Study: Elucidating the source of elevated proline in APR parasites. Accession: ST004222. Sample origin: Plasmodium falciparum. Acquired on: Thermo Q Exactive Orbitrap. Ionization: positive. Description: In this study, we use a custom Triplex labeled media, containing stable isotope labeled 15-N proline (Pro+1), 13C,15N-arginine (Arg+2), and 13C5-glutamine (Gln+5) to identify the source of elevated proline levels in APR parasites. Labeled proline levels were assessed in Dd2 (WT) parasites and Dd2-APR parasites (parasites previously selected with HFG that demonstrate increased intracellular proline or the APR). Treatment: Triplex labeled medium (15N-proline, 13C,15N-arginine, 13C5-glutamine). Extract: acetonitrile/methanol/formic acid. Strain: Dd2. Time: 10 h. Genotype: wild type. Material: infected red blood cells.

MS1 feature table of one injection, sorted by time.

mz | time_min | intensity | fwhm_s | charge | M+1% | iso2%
93.070 | 1.82 | 2.4e5 | 2 | - | - | -
269.212 | 1.82 | 2.3e5 | 5 | - | - | -
114.092 | 1.83 | 4.9e5 | 3 | - | - | -
192.151 | 1.83 | 4.1e5 | 3 | 1 | 22 | -
250.178 | 1.83 | 3.9e5 | 4 | - | - | -
184.986 | 1.83 | 3.4e5 | 10 | - | - | -
212.173 | 1.83 | 3.3e5 | 3 | - | - | -
149.096 | 1.83 | 3.2e5 | 3 | - | - | -
395.277 | 1.83 | 2.8e5 | 2 | - | - | -
325.119 | 1.83 | 2.4e5 | 8 | - | - | -
263.238 | 1.83 | 5.4e5 | 3 | - | - | -
333.243 | 1.84 | 3.3e5 | 4 | - | - | -
200.201 | 1.84 | 2.3e5 | 2 | - | - | -
192.139 | 1.84 | 9.2e5 | 2 | - | - | -
151.097 | 1.84 | 5.0e5 | 7 | - | - | -
593.599 | 1.84 | 3.8e5 | 3 | - | - | -
500.181 | 1.84 | 3.8e5 | 3 | - | - | -
627.246 | 1.84 | 3.5e5 | 8 | - | - | -
232.113 | 1.84 | 3.2e5 | 2 | - | - | -
419.146 | 1.84 | 2.4e5 | 3 | - | - | -
270.280 | 1.84 | 2.1e5 | 3 | - | - | -
267.113 | 1.84 | 4.9e5 | 9 | - | - | -
144.983 | 1.84 | 4.6e5 | 9 | - | - | -
347.316 | 1.84 | 2.8e5 | 2 | - | - | -
350.327 | 1.84 | 2.7e5 | 3 | - | - | -
364.343 | 1.84 | 2.1e5 | 2 | - | - | -
595.256 | 1.85 | 2.7e5 | 4 | - | - | -
429.192 | 1.85 | 2.7e5 | 2 | - | - | -
282.280 | 1.86 | 1.6e6 | 4 | 1 | 19 | -
284.295 | 1.86 | 9.0e5 | 4 | 1 | 22 | -
256.118 | 1.86 | 6.1e5 | 6 | - | - | -
333.301 | 1.86 | 5.0e5 | 3 | - | - | -
376.320 | 1.86 | 3.6e5 | 2 | - | - | -
395.365 | 1.86 | 3.6e5 | 2 | - | - | -
318.087 | 1.86 | 9.8e5 | 3 | 1 | 23 | -
212.201 | 1.86 | 5.1e5 | 3 | - | - | -
587.550 | 1.86 | 4.1e5 | 2 | - | - | -
195.123 | 1.87 | 6.9e5 | 8 | - | - | -
319.285 | 1.87 | 5.1e5 | 2 | - | - | -
559.519 | 1.87 | 4.4e5 | 2 | - | - | -
335.295 | 1.87 | 3.7e5 | 3 | - | - | -
195.138 | 1.87 | 3.3e5 | 9 | - | - | -
249.207 | 1.87 | 2.0e5 | 2 | - | - | -
414.322 | 1.87 | 1.4e6 | 2 | 1 | 27 | -
256.264 | 1.87 | 6.7e5 | 2 | - | - | -
397.296 | 1.87 | 6.6e5 | 2 | - | - | -
551.552 | 1.87 | 5.4e5 | 3 | 1 | 32 | -
408.369 | 1.87 | 4.0e5 | 4 | - | - | -
403.151 | 1.87 | 2.4e5 | 3 | - | - | -
285.124 | 1.88 | 3.2e5 | 7 | - | - | -
351.290 | 1.88 | 3.0e5 | 6 | - | - | -
703.299 | 1.88 | 2.9e5 | 6 | - | - | -
271.155 | 1.88 | 2.2e5 | 2 | - | - | -
383.280 | 1.88 | 2.0e5 | 1 | - | - | -
693.533 | 1.88 | 8.7e5 | 2 | 2 | 59 | -
606.470 | 1.88 | 8.1e5 | 3 | 2 | 81 | -
664.512 | 1.88 | 8.0e5 | 3 | 2 | 80 | -
368.317 | 1.88 | 7.7e5 | 4 | 1 | 28 | -
631.278 | 1.88 | 7.5e5 | 2 | 1 | 42 | -
172.170 | 1.88 | 6.2e5 | 2 | - | - | -
394.354 | 1.88 | 5.9e5 | 3 | - | - | -
722.554 | 1.88 | 5.1e5 | 3 | 2 | 62 | -
400.307 | 1.88 | 5.1e5 | 2 | - | - | -
577.951 | 1.88 | 4.7e5 | 3 | - | - | -
523.521 | 1.88 | 4.1e5 | 3 | - | - | -
139.988 | 1.88 | 3.9e5 | 10 | - | - | -
751.574 | 1.88 | 3.7e5 | 2 | - | - | -
343.166 | 1.88 | 3.4e5 | 3 | - | - | -
391.343 | 1.88 | 3.0e5 | 3 | - | - | -
393.167 | 1.88 | 2.2e5 | 2 | - | - | -
164.107 | 1.88 | 2.2e5 | 3 | - | - | -
579.547 | 1.88 | 2.2e5 | 2 | - | - | -
570.246 | 1.88 | 2.1e5 | 1 | - | - | -
413.231 | 1.88 | 2.1e5 | 2 | - | - | -
599.251 | 1.88 | 2.1e5 | 2 | - | - | -
370.332 | 1.88 | 9.8e5 | 3 | 1 | 24 | -
366.301 | 1.88 | 8.3e5 | 3 | 1 | 25 | -
635.491 | 1.88 | 7.8e5 | 3 | 2 | 83 | -
452.396 | 1.88 | 7.6e5 | 3 | - | - | -
166.087 | 1.88 | 7.1e5 | 2 | - | - | -
389.171 | 1.88 | 6.1e5 | 2 | - | - | -
548.428 | 1.88 | 5.9e5 | 2 | 2 | 81 | -
481.474 | 1.88 | 5.6e5 | 3 | - | - | -
250.178 | 1.88 | 5.3e5 | 3 | - | - | -
377.327 | 1.88 | 5.0e5 | 3 | - | - | -
389.135 | 1.88 | 3.6e5 | 3 | - | - | -
665.499 | 1.88 | 3.5e5 | 2 | 2 | 70 | -
347.161 | 1.88 | 3.4e5 | 3 | - | - | -
528.235 | 1.88 | 3.3e5 | 3 | - | - | -
101.060 | 1.88 | 3.1e5 | 4 | - | - | -
371.125 | 1.88 | 3.0e5 | 2 | - | - | -
363.311 | 1.88 | 2.9e5 | 3 | - | - | -
480.178 | 1.88 | 2.8e5 | 2 | - | - | -
380.338 | 1.88 | 2.7e5 | 3 | - | - | -
581.240 | 1.88 | 2.7e5 | 3 | - | - | -
165.091 | 1.88 | 2.4e5 | 12 | - | - | -
645.293 | 1.88 | 2.2e5 | 3 | - | - | -
520.395 | 1.88 | 2.1e5 | 1 | - | - | -
458.348 | 1.89 | 1.4e6 | 3 | 1 | 25 | -
375.156 | 1.89 | 1.2e6 | 3 | 1 | 27 | -
